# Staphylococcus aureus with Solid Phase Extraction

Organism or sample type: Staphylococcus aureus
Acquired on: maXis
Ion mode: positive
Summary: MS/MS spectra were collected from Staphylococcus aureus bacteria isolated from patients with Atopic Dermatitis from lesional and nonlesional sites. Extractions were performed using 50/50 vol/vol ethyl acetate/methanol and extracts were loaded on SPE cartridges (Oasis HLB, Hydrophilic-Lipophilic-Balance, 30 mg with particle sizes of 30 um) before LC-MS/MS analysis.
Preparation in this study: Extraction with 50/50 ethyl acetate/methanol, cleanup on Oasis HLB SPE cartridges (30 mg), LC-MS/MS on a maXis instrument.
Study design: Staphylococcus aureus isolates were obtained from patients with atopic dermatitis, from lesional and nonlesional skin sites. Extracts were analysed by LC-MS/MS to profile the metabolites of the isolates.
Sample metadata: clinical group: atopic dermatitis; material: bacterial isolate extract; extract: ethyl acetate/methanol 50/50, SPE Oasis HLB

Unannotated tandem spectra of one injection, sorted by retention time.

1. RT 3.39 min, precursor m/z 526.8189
strong (>30%): 229.1571
medium (5-30%): 169.1345 171.1187 183.1485 254.1753 425.7041 439.2698 450.2520 524.3401 526.8151

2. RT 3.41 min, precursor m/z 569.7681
strong (>30%): 473.2766
medium (5-30%): 197.1294 217.1355 226.1133 229.1584 230.1112 231.1237 245.1306 279.1720 376.2379

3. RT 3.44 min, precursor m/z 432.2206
strong (>30%): 120.0822 223.1060
medium (5-30%): 116.0682 199.1227 213.1464 217.1342 227.1034 316.1632 326.1701 374.2294

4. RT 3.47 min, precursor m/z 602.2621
strong (>30%): 116.0720 120.0823 217.1353 245.1286 360.1918 361.1943 487.2018
medium (5-30%): 136.0779 368.1794 512.3937

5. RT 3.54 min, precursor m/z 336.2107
strong (>30%): 86.0978 120.0812 132.1023 171.1486 195.1135 199.1447
medium (5-30%): 167.1183 217.1363 296.1999 314.1844

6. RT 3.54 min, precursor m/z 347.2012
strong (>30%): 171.1499 199.1449
medium (5-30%): 172.1594 188.0661 199.1113 200.1466 217.1331 233.0942 285.1161
weak (<5%): 334.1678

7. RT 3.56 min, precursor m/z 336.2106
strong (>30%): 120.0805 132.1022 171.1508 199.1448
medium (5-30%): 86.0963 121.0853 195.1117 217.1317 294.1844 314.1858

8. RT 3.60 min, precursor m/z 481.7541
strong (>30%): 120.0795 171.0939 183.1089 223.1137 224.1138 225.1706 227.1088 245.1319 273.1752 471.2308

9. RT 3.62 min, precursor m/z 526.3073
strong (>30%): 171.0945 215.1381 227.1573 239.1503 255.1381 278.1535 296.1526 312.1692 395.2339 396.2263

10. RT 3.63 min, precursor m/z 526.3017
strong (>30%): 312.1726 526.3029
medium (5-30%): 171.0890 181.0968 183.1498 215.1404 227.1588 231.1135 245.1255 313.1720

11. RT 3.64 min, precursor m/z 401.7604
strong (>30%): 183.1536 229.1522 251.1261 251.1499
medium (5-30%): 166.0636 212.1366 235.1545 251.0781 261.1490 279.1492

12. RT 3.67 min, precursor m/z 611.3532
strong (>30%): 245.1134
medium (5-30%): 169.1376 182.0993 294.1818 296.1972 326.1833 367.2736 395.2582 456.2641 583.3177

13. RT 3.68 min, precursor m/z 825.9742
strong (>30%): 825.9706
medium (5-30%): 162.0153 230.1092 263.8981 375.9270 467.9193 581.9415 651.3939 693.9439 695.9332

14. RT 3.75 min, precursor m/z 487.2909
strong (>30%): 215.1416 487.2968
medium (5-30%): 161.0812 186.1349 188.1454 216.1505 229.1337 245.1590 273.1555 374.2048

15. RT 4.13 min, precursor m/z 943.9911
strong (>30%): 943.9952
medium (5-30%): 185.1708 314.1369 409.2453 447.1848 474.2900 486.2719 495.2767 635.3670 639.3373

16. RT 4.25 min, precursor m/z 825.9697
strong (>30%): 825.9719
medium (5-30%): 213.1334 228.9135 241.9113 263.9071 267.0712 275.9265 357.9121 540.2364 823.0151

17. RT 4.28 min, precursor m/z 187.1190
strong (>30%): 187.1180
medium (5-30%): 163.1272 169.0893

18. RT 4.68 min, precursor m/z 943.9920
strong (>30%): 943.9963
medium (5-30%): 155.0704 199.1029 278.9795 291.1886 323.0936 335.1428 363.2329 552.8043 825.3721

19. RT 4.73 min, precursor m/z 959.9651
strong (>30%): 959.9584
medium (5-30%): 199.0957 311.0090 350.1035 376.2019 469.9442 507.1437 825.9871 903.0088 957.9769

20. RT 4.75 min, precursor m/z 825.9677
strong (>30%): 825.9626
medium (5-30%): 243.8923 245.8952 266.8641 335.9033 429.8943 449.9081 487.9051 582.9474 693.9442

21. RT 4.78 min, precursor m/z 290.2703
strong (>30%): 290.2699
medium (5-30%): 97.1032 127.0577 200.9460 202.1265 213.1933 217.2000 242.2439 270.2496 273.2011

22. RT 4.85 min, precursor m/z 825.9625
strong (>30%): 236.9592 245.9129 263.9095 268.8651 278.9680 330.9050 390.9953 449.8803 471.9372 768.7480

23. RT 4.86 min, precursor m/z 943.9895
strong (>30%): 943.9865
medium (5-30%): 184.0587 221.0997 251.0858 282.2099 332.2052 341.1393 465.1784 597.9279 660.9363

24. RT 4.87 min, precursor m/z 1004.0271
strong (>30%): 943.9849 945.0032
medium (5-30%): 214.1170 313.1622 330.1653 356.7778 700.3326 847.6453 943.8979 944.8602

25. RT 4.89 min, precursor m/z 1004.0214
strong (>30%): 481.0042 943.9907
medium (5-30%): 213.1128 257.1683 258.8661 278.9422 522.0288 586.2240 944.0512 944.9837

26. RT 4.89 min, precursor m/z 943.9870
strong (>30%): 943.9973
medium (5-30%): 229.1173 251.1908 268.1599 349.1429 465.0551 572.6217 582.1548 790.8140 879.0134

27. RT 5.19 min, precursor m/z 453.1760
strong (>30%): 252.9887 267.9075 294.0015 297.2464 361.1641 382.1889 385.9875 421.0443 424.4724 451.1322

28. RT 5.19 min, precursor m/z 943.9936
strong (>30%): 943.9900
medium (5-30%): 155.0793 164.9303 438.1818 519.7387 773.0448 841.3589 870.0112
weak (<5%): 437.1870 924.0464

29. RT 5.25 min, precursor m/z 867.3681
strong (>30%): 453.1694 454.1678
medium (5-30%): 156.0714 455.1696
weak (<5%): 311.1799 344.9492 375.1305 453.0833 455.1255 490.1591

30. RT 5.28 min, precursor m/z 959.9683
strong (>30%): 959.9670
medium (5-30%): 173.0780 264.1101 345.1552 469.9100 585.2338 627.1083 829.0259 845.3679 919.3766

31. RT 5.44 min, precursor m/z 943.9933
strong (>30%): 943.9890
medium (5-30%): 263.1467 273.0887 291.1181 422.0807 616.7537 839.0214
weak (<5%): 274.9277 318.8007 852.3689

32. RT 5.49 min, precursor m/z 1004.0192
strong (>30%): 943.9801 945.0025
medium (5-30%): 84.9111 178.9059 246.0936 311.1326 332.7951 340.1453 615.9911 640.7797

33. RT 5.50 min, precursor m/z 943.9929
strong (>30%): 943.9976
medium (5-30%): 272.0340 357.0148 556.2446 643.4313 883.6857 902.9324 903.6276 908.8244
weak (<5%): 619.0211

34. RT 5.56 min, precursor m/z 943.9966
strong (>30%): 943.9951
medium (5-30%): 216.9284 350.9341 435.0956 458.8540 616.0056 670.9975 790.8238 904.0845 907.3266

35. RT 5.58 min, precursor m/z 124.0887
strong (>30%): 124.0853
medium (5-30%): 105.9338

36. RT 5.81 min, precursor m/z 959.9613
strong (>30%): 957.9947 959.9626
medium (5-30%): 249.9317 269.0003 552.4477 601.9136 750.3966 825.9961 895.6068 924.0336

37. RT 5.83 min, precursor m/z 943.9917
strong (>30%): 943.9990
medium (5-30%): 86.0961 125.0618 196.9308 203.0680 264.0969 644.0172 922.0459 941.3786
weak (<5%): 923.0464

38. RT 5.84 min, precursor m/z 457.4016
strong (>30%): 457.4021
medium (5-30%): 116.0708 241.1466 273.1302 380.3133 384.1003 398.3353 412.0056
weak (<5%): 217.1520 362.2713

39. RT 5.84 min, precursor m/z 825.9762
strong (>30%): 825.9693
medium (5-30%): 161.0999 254.9326 263.9148 417.9169 565.1219 581.9112 678.0007 693.9354 778.4655

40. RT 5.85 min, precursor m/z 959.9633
strong (>30%): 957.9677 959.9661
medium (5-30%): 227.0683 293.1270 499.0186 560.9773 635.9890 674.0291 678.4494 713.9609

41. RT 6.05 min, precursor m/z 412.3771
strong (>30%): 255.2396 412.3822
medium (5-30%): 119.0929 179.7785 272.2149 312.2833 313.2455 313.2960 325.2596 347.0057

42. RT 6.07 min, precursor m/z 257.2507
strong (>30%): 251.9232 257.2491
medium (5-30%): 97.1048 103.0806 233.0396 234.9377 240.1425

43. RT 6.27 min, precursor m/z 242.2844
strong (>30%): 242.2877
medium (5-30%): 121.0577 201.1884 226.1870
weak (<5%): 152.9637

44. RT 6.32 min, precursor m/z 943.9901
strong (>30%): 943.9870
medium (5-30%): 214.1523 340.9205 433.9271 473.2828 529.0760 699.7485 768.4886 826.7176 941.5504

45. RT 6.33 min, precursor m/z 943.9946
strong (>30%): 943.9910
medium (5-30%): 199.0644 199.1313 298.1438 330.1769 592.5256 625.3196 834.2576 868.7099 941.4429

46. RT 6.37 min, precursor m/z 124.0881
strong (>30%): 123.0834 124.0872
medium (5-30%): 124.0379

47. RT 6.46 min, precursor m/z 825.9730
strong (>30%): 825.9688
medium (5-30%): 219.9806 262.8900 266.8820 275.2191 355.9107 453.9443 767.5081 768.4852 822.0153

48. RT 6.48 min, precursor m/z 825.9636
strong (>30%): 825.9616
medium (5-30%): 198.9766 263.8963 319.9351 447.9112 467.9371 528.1750 608.9861 693.9418 767.4836

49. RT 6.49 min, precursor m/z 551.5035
strong (>30%): 551.5095
medium (5-30%): 123.1173 134.9775 137.1297 184.9792 226.9918 259.1135 301.2208 339.2112 526.9951

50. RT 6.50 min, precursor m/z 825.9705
strong (>30%): 825.9714
medium (5-30%): 311.9648 337.9084 470.9146 485.1724 551.5006 693.9400 768.4715 787.0691 790.0067

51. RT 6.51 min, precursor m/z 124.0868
strong (>30%): 124.0863
medium (5-30%): 82.9442

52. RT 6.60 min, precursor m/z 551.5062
strong (>30%): 551.4998
medium (5-30%): 95.0889 109.1004 202.9600 315.0214 331.0474 358.8433 383.1114 416.9045 546.7516

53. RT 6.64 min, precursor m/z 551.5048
strong (>30%): 551.4975
medium (5-30%): 95.0788 111.1214 151.9771 186.0363 222.9739 263.1206 288.9221 313.2701 494.1368

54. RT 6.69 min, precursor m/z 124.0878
strong (>30%): 124.0878
weak (<5%): 86.7365

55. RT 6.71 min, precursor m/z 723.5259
strong (>30%): 551.5013 552.5128
medium (5-30%): 96.0856 109.1004 225.2227 277.1164 299.2414 300.2667 552.4665 553.5091

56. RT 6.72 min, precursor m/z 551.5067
strong (>30%): 551.5060
medium (5-30%): 97.1064 115.9611 137.1237 230.1140 261.9988 523.8765 535.0979
weak (<5%): 83.0855 170.0851

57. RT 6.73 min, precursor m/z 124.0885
strong (>30%): 124.0883
weak (<5%): 109.1678

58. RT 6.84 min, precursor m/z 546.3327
strong (>30%): 263.0513 375.1738 431.2397 487.3001
medium (5-30%): 190.1044 319.1111 320.1218 428.8538 488.3066 489.3115

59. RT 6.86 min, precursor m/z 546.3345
strong (>30%): 263.0406 319.1055 375.1674 376.1692 431.2262 487.3056 488.3019
medium (5-30%): 200.9457 319.0611 320.1042

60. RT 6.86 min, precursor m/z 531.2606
strong (>30%): 531.2580
medium (5-30%): 241.1594 319.1118 319.1288 376.1776 424.2416 431.2405 433.2435 487.2896 488.2925

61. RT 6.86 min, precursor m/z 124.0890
strong (>30%): 124.0864
medium (5-30%): 123.0895

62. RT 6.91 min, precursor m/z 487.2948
strong (>30%): 263.0505 319.1046 375.1721 431.2368
medium (5-30%): 376.0544 376.1781 431.1258 432.2304 433.2236 449.2365

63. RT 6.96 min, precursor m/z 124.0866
strong (>30%): 124.0878
weak (<5%): 89.8620

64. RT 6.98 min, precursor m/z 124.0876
strong (>30%): 124.0896
medium (5-30%): 124.0486

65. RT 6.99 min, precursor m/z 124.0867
strong (>30%): 124.0884
medium (5-30%): 123.0450 124.0362

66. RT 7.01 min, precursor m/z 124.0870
strong (>30%): 124.0878
medium (5-30%): 123.9456 124.0349

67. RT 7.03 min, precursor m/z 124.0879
strong (>30%): 124.0883
medium (5-30%): 107.0606

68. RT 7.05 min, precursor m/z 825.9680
strong (>30%): 825.9642
medium (5-30%): 133.0855 245.8990 277.9013 400.9235 551.4820 581.9378 583.9462 693.9305 767.4841

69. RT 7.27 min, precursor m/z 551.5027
strong (>30%): 551.4991
medium (5-30%): 99.1174 123.1122 164.9351 179.1824 215.0521 267.1168 429.9402 435.3680 549.2988

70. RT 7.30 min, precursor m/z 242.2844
strong (>30%): 242.2877
medium (5-30%): 175.9539 180.9460

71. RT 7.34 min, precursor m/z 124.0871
strong (>30%): 124.0884
medium (5-30%): 89.0310

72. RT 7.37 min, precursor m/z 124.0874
strong (>30%): 124.0888
medium (5-30%): 123.0560 123.0743 124.0394 124.0524

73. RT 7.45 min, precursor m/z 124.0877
strong (>30%): 124.0883
weak (<5%): 113.8376

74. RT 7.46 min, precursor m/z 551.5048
strong (>30%): 551.5009
medium (5-30%): 97.0860 137.1394 207.2150 243.2430 271.1198 419.1920 433.0106 500.9820 507.0090

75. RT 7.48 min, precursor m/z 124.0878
strong (>30%): 124.0879
weak (<5%): 118.7316

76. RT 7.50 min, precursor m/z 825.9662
strong (>30%): 198.9763 767.4846 825.9664
medium (5-30%): 226.9277 261.9217 478.7952 497.2165 523.4669 708.4130 768.4885

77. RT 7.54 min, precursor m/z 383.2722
strong (>30%): 194.8724 291.2168 308.1130 327.1167 348.3635 381.2921
medium (5-30%): 134.1795 341.0178

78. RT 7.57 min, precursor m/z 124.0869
strong (>30%): 124.0880
medium (5-30%): 123.0945 124.0423

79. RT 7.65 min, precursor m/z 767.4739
strong (>30%): 198.9766 767.4780
medium (5-30%): 199.9734 215.1418 287.2025 300.2650 315.2233 429.2360 580.5331 764.4615

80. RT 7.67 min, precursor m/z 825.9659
strong (>30%): 768.4797 825.9611
medium (5-30%): 177.0041 198.9736 361.2353 401.1799 469.9166 497.2246 543.9632 767.4885

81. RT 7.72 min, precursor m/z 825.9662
strong (>30%): 693.9532 825.9650
medium (5-30%): 198.9717 227.9547 230.9232 247.9435 317.8954 523.4706 694.4426 767.4818

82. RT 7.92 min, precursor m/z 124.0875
strong (>30%): 124.0877
weak (<5%): 116.4948

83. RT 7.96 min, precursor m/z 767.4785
strong (>30%): 198.9754 767.4857
medium (5-30%): 176.9897 216.9794 348.2508 401.2103 423.1881 451.2239 479.2185 497.2274

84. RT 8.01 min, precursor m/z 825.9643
strong (>30%): 767.4839 825.9666
medium (5-30%): 257.0206 288.2008 311.1076 316.2288 320.9213 395.9774 467.8330 769.5144

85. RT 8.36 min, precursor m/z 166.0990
strong (>30%): 166.1007
medium (5-30%): 124.0865

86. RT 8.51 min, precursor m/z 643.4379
strong (>30%): 643.4379
medium (5-30%): 120.9663 175.1376 184.8893 207.2116 346.7928 523.4636 524.4246 546.4601 641.4031

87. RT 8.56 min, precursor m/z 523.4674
strong (>30%): 523.4736
medium (5-30%): 95.0900 98.1003 126.1337 139.1486 150.0610 227.0954 237.1177 412.9973 521.5434

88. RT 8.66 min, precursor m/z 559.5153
strong (>30%): 559.5150
medium (5-30%): 183.0638 350.9577 457.2679 515.3430 557.5311
weak (<5%): 133.9488 219.2526 330.7520 519.9559

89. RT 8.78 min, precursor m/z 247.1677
strong (>30%): 124.0881 247.1692
medium (5-30%): 206.1355

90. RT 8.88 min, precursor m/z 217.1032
strong (>30%): 217.1034
medium (5-30%): 131.1951 148.8349 195.4351 209.3686

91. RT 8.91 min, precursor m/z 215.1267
strong (>30%): 157.7121 203.3338

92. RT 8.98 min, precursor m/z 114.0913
strong (>30%): 114.0919
medium (5-30%): 113.0700 114.0275 114.1841

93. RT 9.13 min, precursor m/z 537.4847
strong (>30%): 537.4861
medium (5-30%): 95.0725 239.2425 282.2839 299.3015 303.1595 308.1147 390.1817 480.5096 529.3051

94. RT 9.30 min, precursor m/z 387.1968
strong (>30%): 385.2540 387.1992
medium (5-30%): 327.0004 341.1760

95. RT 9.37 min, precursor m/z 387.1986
strong (>30%): 387.1953
medium (5-30%): 197.1180 339.2069 381.1813 385.2271 385.2644 385.3034

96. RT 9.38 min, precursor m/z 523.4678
strong (>30%): 523.4712
medium (5-30%): 110.0772 167.1001 188.8992 190.9060 243.0644 463.2485 481.5484 521.3174
weak (<5%): 137.9702

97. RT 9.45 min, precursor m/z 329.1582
strong (>30%): 329.1543
medium (5-30%): 95.0869 213.0820 254.1410 273.1731 275.2708 282.2782 283.1498 312.1415

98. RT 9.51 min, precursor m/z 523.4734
strong (>30%): 523.4796
medium (5-30%): 109.0998 111.1134 137.1385 197.1913 207.2099 225.2465 406.9519
weak (<5%): 387.7037

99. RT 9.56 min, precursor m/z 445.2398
strong (>30%): 445.2424
medium (5-30%): 238.2447 272.1531 342.1579 389.2480 400.2446 429.0798 443.2503

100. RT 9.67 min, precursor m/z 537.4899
strong (>30%): 537.4827
medium (5-30%): 95.0872 165.1721 281.2904 282.2243 282.2850 300.0549 358.9972 466.9156 521.4547

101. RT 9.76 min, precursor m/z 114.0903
strong (>30%): 114.0920
medium (5-30%): 87.5088

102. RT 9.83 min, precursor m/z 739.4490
strong (>30%): 198.9770 739.4462
medium (5-30%): 216.9814 259.2348 299.2539 327.2894 367.2184 441.1960 497.2229 551.5005

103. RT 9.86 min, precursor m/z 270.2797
strong (>30%): 270.2786
medium (5-30%): 97.0661 166.0650 211.1445 215.1158 231.1302
weak (<5%): 116.8506 250.9872

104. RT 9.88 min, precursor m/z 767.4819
strong (>30%): 198.9743 767.4853
medium (5-30%): 87.0451 199.9701 216.9857 217.9986 257.0139 287.1264 315.2366
weak (<5%): 377.1914

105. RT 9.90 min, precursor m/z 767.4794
strong (>30%): 198.9751 767.4833
medium (5-30%): 451.2227
weak (<5%): 349.2630 424.1890 497.2406 523.4664 537.4771 629.5410 765.4600

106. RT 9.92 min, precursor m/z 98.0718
strong (>30%): 97.0745 98.0737
medium (5-30%): 98.0949

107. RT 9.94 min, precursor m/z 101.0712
strong (>30%): 101.0727
weak (<5%): 86.6148

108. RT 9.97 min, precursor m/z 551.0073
strong (>30%): 115.9636 248.9087 250.9082 253.9848 290.7688 299.2578 321.9265 431.9474 452.8734 545.9819

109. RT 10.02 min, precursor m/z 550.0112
strong (>30%): 95.0119 115.9593 133.9692 155.9818 184.9507 508.9783 526.9864
medium (5-30%): 151.9795 320.9194 529.4701
